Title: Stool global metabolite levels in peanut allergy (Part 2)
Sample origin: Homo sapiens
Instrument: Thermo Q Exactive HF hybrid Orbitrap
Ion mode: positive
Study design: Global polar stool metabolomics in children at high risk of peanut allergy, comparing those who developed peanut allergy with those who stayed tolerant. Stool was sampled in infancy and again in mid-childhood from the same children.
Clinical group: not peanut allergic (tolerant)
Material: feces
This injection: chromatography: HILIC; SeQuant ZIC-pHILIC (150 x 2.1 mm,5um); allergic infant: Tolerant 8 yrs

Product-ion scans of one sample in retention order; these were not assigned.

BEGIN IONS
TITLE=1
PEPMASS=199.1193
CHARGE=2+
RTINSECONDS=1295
67.0551 25
70.0659 220
70.2952 13
70.6928 16
73.3174 17
73.3661 14
74.0971 24
83.5390 15
86.3578 15
87.4721 13
87.5159 14
96.2225 17
107.8720 16
153.1542 18
154.0981 32
181.1086 170
182.0924 31
199.1192 999
END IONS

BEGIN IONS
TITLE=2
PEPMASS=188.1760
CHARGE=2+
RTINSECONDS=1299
58.0660 46
58.9351 43
70.5049 42
70.5193 48
70.5373 43
70.5754 55
72.0450 43
72.0816 999
76.8024 47
83.9183 42
86.0971 51
92.0977 50
100.0762 623
117.1028 210
153.6940 41
171.1492 519
188.1760 926
END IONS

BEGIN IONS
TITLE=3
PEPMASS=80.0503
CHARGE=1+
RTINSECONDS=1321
53.0396 16
80.0502 999
END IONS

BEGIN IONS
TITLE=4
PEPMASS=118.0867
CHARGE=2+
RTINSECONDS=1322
55.0552 207
72.0816 999
101.0602 51
118.0863 40
END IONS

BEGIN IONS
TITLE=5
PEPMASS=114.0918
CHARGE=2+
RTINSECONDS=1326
51.5726 7
58.9366 10
60.7551 8
68.0503 9
69.0707 39
70.3354 8
70.6134 7
70.6180 8
71.0863 9
77.9426 10
79.0549 67
82.8909 8
86.3662 10
96.0817 54
96.2265 8
114.0917 999
121.7882 8
131.8448 9
END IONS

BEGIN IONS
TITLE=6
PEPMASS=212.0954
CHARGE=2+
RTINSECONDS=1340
58.0661 43
59.0500 6
72.0817 39
88.0764 6
90.0922 29
123.0116 31
168.0686 8
212.0953 999
213.7858 6
END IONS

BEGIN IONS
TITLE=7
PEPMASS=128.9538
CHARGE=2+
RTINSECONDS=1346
62.9826 188
70.4997 26
70.5181 27
70.5242 28
70.5290 29
73.5500 32
73.5624 29
76.7895 28
76.7945 37
77.9406 27
80.2315 26
83.8961 33
83.9339 32
87.8423 28
107.8750 29
128.9539 999
131.9099 27
132.6549 25
END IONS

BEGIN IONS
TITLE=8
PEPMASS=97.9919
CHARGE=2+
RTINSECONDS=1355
56.9657 999
73.4729 54
80.1610 41
107.8697 40
END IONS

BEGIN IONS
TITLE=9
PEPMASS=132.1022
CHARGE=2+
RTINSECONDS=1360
58.9310 48
69.0708 46
70.6910 43
73.5050 42
73.5492 40
76.7862 40
77.9354 42
86.0972 999
121.7764 44
153.7689 48
END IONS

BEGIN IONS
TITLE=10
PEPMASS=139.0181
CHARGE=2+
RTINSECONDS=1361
54.1214 81
56.9657 999
60.4654 73
66.8641 81
68.0540 63
70.4560 83
70.6880 73
73.6867 60
73.7938 72
73.8154 62
74.0118 54
76.8058 96
80.3806 95
102.7915 69
121.7719 77
122.7829 72
131.8452 89
153.7710 80
END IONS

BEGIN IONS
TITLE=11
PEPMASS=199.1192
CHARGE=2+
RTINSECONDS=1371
67.0550 41
70.0659 214
94.0659 31
95.0248 24
95.0496 28
112.0508 47
121.0765 26
137.0709 16
138.1028 71
154.0973 68
181.1084 396
182.0919 71
199.1190 999
END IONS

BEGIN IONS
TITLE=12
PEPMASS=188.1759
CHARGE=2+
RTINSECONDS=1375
72.0816 999
86.0970 46
100.0763 689
117.1026 169
171.1493 503
188.1759 652
END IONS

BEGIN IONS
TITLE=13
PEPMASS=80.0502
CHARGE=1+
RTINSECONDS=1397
53.0395 14
80.0503 999
END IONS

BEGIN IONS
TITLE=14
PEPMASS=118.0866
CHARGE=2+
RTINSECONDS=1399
55.0552 184
56.0504 40
58.0662 145
72.0816 999
76.0765 320
76.6435 42
76.6542 41
76.6585 54
76.6781 57
77.9365 41
80.0992 58
80.2280 41
83.8325 41
86.3562 43
101.0605 61
118.0874 64
END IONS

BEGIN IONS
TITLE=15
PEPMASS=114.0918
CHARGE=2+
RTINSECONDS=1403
67.5265 10
69.0707 50
70.6923 13
73.4996 9
73.6064 11
76.7634 11
76.8431 10
79.0548 64
86.0606 16
86.3582 12
96.0812 41
96.2227 10
97.0650 12
107.8732 11
108.3642 9
114.0917 999
121.7833 9
131.8153 9
END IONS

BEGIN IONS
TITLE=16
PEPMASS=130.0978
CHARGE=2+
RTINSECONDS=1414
70.0659 999
73.5037 42
76.7152 49
76.7321 44
77.9388 54
80.1825 46
83.8661 42
84.0816 158
107.8725 49
112.0874 175
121.7747 43
130.0979 234
END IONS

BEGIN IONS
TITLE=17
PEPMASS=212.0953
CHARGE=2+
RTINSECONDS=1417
58.0660 48
59.0500 6
72.0816 40
76.5224 6
88.0765 13
90.0921 31
123.0114 36
168.0689 11
212.0953 999
213.7709 5
213.7929 5
END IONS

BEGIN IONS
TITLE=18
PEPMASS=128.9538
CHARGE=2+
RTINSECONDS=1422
61.9747 35
62.9826 250
70.4265 22
70.4951 28
73.4598 30
73.5245 29
76.6890 28
76.7573 32
76.7938 34
83.8028 29
83.9445 23
86.3554 23
96.2173 22
106.7101 23
107.8627 22
128.9537 999
135.8349 25
142.1575 23
END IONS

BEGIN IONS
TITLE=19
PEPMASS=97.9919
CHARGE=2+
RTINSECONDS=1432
56.9657 999
END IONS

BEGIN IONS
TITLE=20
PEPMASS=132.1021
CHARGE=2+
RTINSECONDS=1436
69.0709 50
70.4961 44
70.5522 40
76.7975 41
80.1955 42
80.2804 40
83.8123 42
86.0971 999
125.4404 42
153.5676 50
END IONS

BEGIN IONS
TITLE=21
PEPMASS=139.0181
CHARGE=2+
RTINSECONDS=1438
56.9656 999
73.2052 85
73.2847 77
73.3086 84
76.3740 80
76.4237 100
76.5043 85
77.9369 104
79.8301 76
79.8478 86
79.8549 93
79.9452 95
83.4698 81
83.6190 88
86.3540 78
87.4460 110
121.7759 88
159.0530 79
END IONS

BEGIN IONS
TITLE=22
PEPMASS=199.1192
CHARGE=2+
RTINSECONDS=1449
70.0659 316
95.0246 47
95.0495 54
112.0510 87
138.1027 96
154.0977 51
181.1085 999
182.0925 201
199.1191 760
END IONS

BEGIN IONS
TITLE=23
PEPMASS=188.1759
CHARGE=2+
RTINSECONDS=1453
72.0816 999
100.0762 618
117.1025 180
171.1495 488
188.1759 657
END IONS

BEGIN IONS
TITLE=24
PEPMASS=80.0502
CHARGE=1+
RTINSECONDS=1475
53.0395 17
80.0503 999
END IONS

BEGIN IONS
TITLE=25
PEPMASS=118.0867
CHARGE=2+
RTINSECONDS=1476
55.0550 174
70.2641 42
70.4740 58
70.4937 43
70.4981 60
72.0816 999
73.4548 49
73.5088 50
73.5304 43
76.6860 49
76.7391 59
76.7668 67
80.1870 47
83.8785 50
87.6951 45
87.8585 42
96.2246 48
101.0598 64
END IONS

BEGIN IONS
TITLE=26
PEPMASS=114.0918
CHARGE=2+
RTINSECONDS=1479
55.0553 10
69.0707 56
70.3259 11
73.4015 12
73.4979 9
76.5705 10
76.6007 11
76.7058 12
76.7269 13
79.0548 63
80.0315 10
83.7252 10
86.0607 11
87.6461 9
96.0812 48
107.8738 14
114.0917 999
121.7763 9
END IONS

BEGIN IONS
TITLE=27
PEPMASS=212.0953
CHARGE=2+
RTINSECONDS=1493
58.0660 52
59.0500 5
72.0815 44
88.0763 11
90.0920 28
123.0110 22
168.0690 10
212.0952 999
213.7721 10
END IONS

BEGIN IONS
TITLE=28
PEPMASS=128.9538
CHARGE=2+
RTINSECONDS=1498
61.9748 17
62.9826 199
70.4528 16
70.4672 17
70.4721 19
70.6834 19
73.3710 18
73.4563 16
76.7105 24
76.8376 20
80.1706 16
81.5318 16
83.8345 16
83.8660 22
107.8606 16
118.5693 17
128.9537 999
131.5159 17
END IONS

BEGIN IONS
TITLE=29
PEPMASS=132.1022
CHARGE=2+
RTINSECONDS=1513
75.8975 56
75.9917 40
77.9355 49
79.2277 41
79.3599 51
82.8668 42
86.0971 999
86.3554 69
96.2169 49
121.7758 53
132.1014 56
142.0794 40
END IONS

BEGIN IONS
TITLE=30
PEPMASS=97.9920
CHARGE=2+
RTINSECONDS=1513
56.9657 999
END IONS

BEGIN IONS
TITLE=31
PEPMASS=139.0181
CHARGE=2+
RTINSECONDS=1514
56.9656 999
70.3996 102
70.4154 97
73.4313 117
73.4439 102
76.6578 105
76.6713 149
76.7045 109
77.9202 88
83.7839 108
83.8373 91
86.3546 101
87.7320 102
101.3843 99
121.7717 90
131.4186 102
131.4308 83
153.2706 101
END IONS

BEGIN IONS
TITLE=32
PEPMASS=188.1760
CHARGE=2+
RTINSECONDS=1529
72.0816 999
76.6513 43
100.0763 622
107.8874 44
117.1027 180
171.1495 540
188.1762 650
END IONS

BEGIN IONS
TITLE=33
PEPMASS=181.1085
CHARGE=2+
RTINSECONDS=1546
56.9657 15
70.2988 18
70.3255 15
73.3218 15
73.4913 17
76.5440 16
76.7192 15
76.7249 14
83.6544 16
83.6891 15
95.0497 20
95.0610 21
96.2277 14
122.0603 17
137.0715 24
164.0648 23
164.0816 16
181.1084 999
END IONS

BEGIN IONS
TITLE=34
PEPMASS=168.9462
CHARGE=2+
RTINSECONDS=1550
128.9538 999
134.0598 115
152.0708 283
END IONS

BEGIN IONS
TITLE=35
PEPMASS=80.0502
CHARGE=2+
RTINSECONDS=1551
53.0395 16
80.0502 999
END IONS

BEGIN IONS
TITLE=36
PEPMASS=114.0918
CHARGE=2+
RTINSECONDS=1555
62.2399 9
64.9373 10
67.1881 9
67.5734 11
68.0503 12
69.0707 40
70.2605 10
70.3057 9
73.4643 10
76.4690 12
76.5550 11
76.6702 15
76.6930 14
79.0549 51
86.3722 13
96.0813 48
114.0918 999
121.7997 11
END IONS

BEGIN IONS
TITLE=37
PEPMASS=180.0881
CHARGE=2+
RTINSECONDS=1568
56.9656 202
97.9918 126
121.0398 144
146.0352 180
163.0616 999
END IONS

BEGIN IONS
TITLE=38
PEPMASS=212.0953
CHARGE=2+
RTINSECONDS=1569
58.0660 60
59.0499 5
72.0816 35
80.0405 5
88.0762 17
90.0920 27
123.0116 32
168.0690 7
212.0952 999
END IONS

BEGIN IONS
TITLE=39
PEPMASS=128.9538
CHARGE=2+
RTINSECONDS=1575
61.9747 28
62.9826 202
86.3577 10
128.9537 999
END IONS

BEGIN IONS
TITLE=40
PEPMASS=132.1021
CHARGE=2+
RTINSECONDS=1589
70.3965 63
73.4222 45
73.4783 57
76.5647 54
76.6521 68
76.6673 56
76.6810 48
76.7116 52
80.0944 47
80.1584 64
83.6757 46
83.8430 46
86.0971 999
92.0235 49
112.4229 48
121.7714 54
132.1025 52
153.3755 46
END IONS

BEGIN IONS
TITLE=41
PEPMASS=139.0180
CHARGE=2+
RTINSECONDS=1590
56.9656 999
64.4156 144
67.5834 129
70.6969 129
73.4369 189
76.6140 149
76.6627 158
76.6672 181
76.6910 150
76.6958 127
80.1106 168
83.7911 154
83.7966 141
84.2795 139
87.7370 158
91.9687 146
101.3973 128
121.7825 147
END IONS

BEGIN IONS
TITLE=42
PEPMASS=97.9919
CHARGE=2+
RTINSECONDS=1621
56.9657 999
70.2200 44
73.2394 43
76.4577 46
END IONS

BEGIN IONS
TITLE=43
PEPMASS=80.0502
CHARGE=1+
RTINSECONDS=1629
53.0395 16
80.0502 999
END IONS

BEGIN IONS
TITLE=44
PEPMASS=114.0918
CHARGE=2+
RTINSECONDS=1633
55.0550 12
58.9304 9
68.0504 10
69.0705 59
70.2245 8
70.2326 10
70.3046 10
70.3276 8
70.3740 11
70.3790 9
76.0528 9
76.6416 10
77.9355 13
79.0551 57
96.0813 51
96.2154 12
107.8697 9
114.0917 999
END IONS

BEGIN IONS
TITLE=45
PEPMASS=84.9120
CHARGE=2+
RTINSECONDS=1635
84.9120 999
END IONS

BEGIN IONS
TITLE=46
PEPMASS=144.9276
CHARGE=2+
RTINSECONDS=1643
62.9298 432
67.4973 70
70.3356 91
73.3620 72
73.3669 71
76.5137 87
76.5189 75
76.5827 101
76.5879 99
80.0314 80
83.6273 73
83.7066 89
83.7125 78
87.6475 94
91.8731 80
96.2220 83
121.9666 999
144.9273 858
END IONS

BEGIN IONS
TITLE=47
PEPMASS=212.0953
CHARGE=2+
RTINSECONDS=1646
58.0660 46
59.0501 10
72.0815 41
86.3506 5
88.0762 16
90.0921 31
123.0114 33
168.0694 10
212.0953 999
END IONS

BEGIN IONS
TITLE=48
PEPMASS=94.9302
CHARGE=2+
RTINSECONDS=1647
66.9402 34
69.7566 31
72.6818 34
75.8647 39
75.8727 41
75.8969 35
75.9017 45
75.9549 42
79.3089 43
79.3144 33
82.9238 40
82.9513 34
82.9567 31
86.8557 40
91.0433 37
94.9302 999
105.5809 32
107.8695 38
END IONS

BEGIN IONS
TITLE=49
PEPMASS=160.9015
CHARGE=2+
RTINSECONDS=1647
70.0874 20
70.1071 21
70.1111 29
70.1154 22
73.1260 30
73.1305 26
76.3270 20
76.3390 26
76.3442 29
77.9324 21
79.7738 22
83.4214 19
83.4351 21
83.4406 23
91.5755 20
121.7741 23
152.7618 20
160.9014 999
END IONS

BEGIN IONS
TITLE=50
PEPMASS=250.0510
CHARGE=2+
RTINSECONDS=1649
54.1215 30
58.9304 40
67.4398 27
68.4322 32
70.3974 31
73.4892 32
73.6614 28
76.3748 30
106.5285 34
118.0399 26
131.4082 35
153.2757 30
160.9670 436
176.0877 28
181.0846 29
217.2141 29
250.0511 999
258.5565 27
END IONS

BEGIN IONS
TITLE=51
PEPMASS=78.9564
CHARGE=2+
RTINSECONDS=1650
63.9987 133
67.4042 143
67.4083 149
70.2445 114
70.2613 128
70.2660 130
70.3415 139
73.2641 128
73.3762 113
76.4822 170
76.4873 135
76.5012 117
76.5113 124
78.9565 999
86.3485 135
91.7670 130
96.2079 139
96.3037 136
END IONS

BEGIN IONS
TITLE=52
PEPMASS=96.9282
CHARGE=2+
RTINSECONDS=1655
64.8865 42
67.4702 42
70.3532 52
70.3641 46
70.3839 66
70.4094 56
70.4706 45
73.4121 61
73.4349 47
73.4395 41
76.6352 50
76.6398 79
76.6642 66
77.9324 44
80.0801 50
80.1113 45
83.7631 48
96.9282 999
END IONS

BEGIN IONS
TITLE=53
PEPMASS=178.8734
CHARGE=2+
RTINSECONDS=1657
69.8598 8
72.9205 9
76.1254 12
76.1496 13
76.3095 11
79.5467 10
79.6900 9
83.2259 10
86.3478 10
91.3590 9
91.4081 9
96.0580 9
107.8599 9
131.9268 10
164.9882 8
178.8734 999
184.4443 11
199.7190 8
END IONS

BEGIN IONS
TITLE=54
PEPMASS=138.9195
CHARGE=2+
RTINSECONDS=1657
56.9655 999
64.4080 173
70.2241 185
70.2482 164
70.2583 169
76.4870 174
76.4920 182
76.4980 202
76.5054 196
83.5695 166
83.6221 215
87.5478 166
94.9300 284
96.2146 240
107.8674 166
124.7753 162
131.2254 197
153.0629 219
END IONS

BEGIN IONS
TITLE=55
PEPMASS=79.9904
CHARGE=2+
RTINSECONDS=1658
53.0395 999
END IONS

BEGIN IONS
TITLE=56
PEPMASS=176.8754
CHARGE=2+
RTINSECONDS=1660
176.8754 999
END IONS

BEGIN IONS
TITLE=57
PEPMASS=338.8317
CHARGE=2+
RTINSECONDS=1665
94.9303 51
176.8754 999
232.8418 230
END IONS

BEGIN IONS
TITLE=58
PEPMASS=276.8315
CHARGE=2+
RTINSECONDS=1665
176.8755 999
END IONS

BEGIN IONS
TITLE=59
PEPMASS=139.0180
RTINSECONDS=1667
56.9658 876
69.7978 192
75.9357 173
76.0782 156
76.1619 171
77.9276 159
79.3698 169
79.4098 161
79.4151 203
79.4322 165
83.1233 164
83.2395 162
86.3599 207
86.9915 247
94.9304 999
95.6602 198
96.2228 189
121.7827 202
END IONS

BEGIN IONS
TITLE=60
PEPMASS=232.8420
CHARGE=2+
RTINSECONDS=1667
176.8754 999
END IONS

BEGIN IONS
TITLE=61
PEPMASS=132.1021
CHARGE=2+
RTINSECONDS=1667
54.1284 55
58.9388 54
69.0706 65
69.9781 63
70.0266 76
70.6994 62
72.9931 55
73.0211 62
73.0585 53
76.1371 77
76.2126 61
76.2519 60
79.6387 70
86.0972 999
86.3662 57
87.0968 53
87.2647 58
96.2311 57
END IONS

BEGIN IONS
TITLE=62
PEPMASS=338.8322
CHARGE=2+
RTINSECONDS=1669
94.9301 56
176.8754 999
232.8417 225
END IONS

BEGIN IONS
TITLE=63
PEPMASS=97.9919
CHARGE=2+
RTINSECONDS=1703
56.9657 999
END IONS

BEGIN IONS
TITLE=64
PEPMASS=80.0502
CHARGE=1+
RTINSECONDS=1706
53.0394 18
80.0502 999
END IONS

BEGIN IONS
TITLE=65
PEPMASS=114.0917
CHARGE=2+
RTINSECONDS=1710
68.0503 13
69.0706 60
70.1411 11
70.1455 11
70.1496 10
70.1975 10
70.2161 16
76.3608 10
76.3791 10
76.4548 14
77.8730 10
79.0549 78
79.8709 10
79.8932 10
86.3596 10
96.0810 49
97.0653 33
114.0917 999
END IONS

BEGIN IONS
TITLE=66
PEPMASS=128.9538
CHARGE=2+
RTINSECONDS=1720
54.1081 28
62.9827 276
64.4150 34
67.2733 33
67.3429 35
70.1283 39
70.1701 42
73.2672 49
77.8642 36
77.9403 55
83.5085 39
86.3597 40
96.2204 43
121.7849 50
128.9537 999
144.1913 28
END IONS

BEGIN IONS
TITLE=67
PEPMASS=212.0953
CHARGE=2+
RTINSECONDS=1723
58.0660 56
59.0500 12
72.0815 38
88.0763 15
90.0919 26
123.0111 27
212.0953 999
END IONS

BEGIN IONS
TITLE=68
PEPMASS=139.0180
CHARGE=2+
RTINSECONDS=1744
56.9656 999
66.9683 62
75.7048 84
75.7284 67
75.7359 113
75.7708 76
75.8875 82
77.9416 94
79.1606 64
82.7239 69
82.7619 77
82.7758 74
82.7970 88
82.8027 75
82.8620 89
86.6293 78
121.7794 95
153.3962 72
END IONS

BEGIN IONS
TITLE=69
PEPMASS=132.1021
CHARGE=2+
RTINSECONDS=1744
64.4119 43
64.6145 42
65.8085 40
69.0706 59
70.1795 42
76.4084 48
76.4352 49
83.2418 49
86.0970 999
87.4109 43
90.6870 42
96.2247 40
107.8766 56
111.5475 42
117.9254 41
121.7817 53
152.6445 56
END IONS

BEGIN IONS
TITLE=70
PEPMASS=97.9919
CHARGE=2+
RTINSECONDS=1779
56.9657 999
END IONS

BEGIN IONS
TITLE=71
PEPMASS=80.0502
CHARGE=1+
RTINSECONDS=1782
53.0394 11
80.0502 999
END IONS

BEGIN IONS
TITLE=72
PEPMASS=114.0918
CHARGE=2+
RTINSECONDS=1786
54.1276 11
69.0707 44
70.1424 11
70.1716 11
70.6967 11
73.1447 11
73.1899 12
76.4072 11
76.4203 12
77.9448 10
79.0550 66
79.8550 12
96.0811 50
96.2254 11
97.0653 11
107.8815 10
114.0917 999
131.3849 11
END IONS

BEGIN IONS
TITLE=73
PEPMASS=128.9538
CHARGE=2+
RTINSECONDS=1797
57.1006 24
62.9826 187
70.1388 26
73.1477 25
73.1615 28
73.2643 24
73.3023 28
73.3560 31
76.3747 28
76.4654 39
76.4847 28
76.5256 28
76.5536 33
79.9022 24
83.6768 25
96.3795 28
106.2326 24
128.9537 999
END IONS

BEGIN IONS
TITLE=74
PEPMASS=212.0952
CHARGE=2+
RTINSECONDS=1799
58.0660 54
59.0500 11
72.0816 40
88.0764 14
90.0920 30
123.0113 35
212.0952 999
END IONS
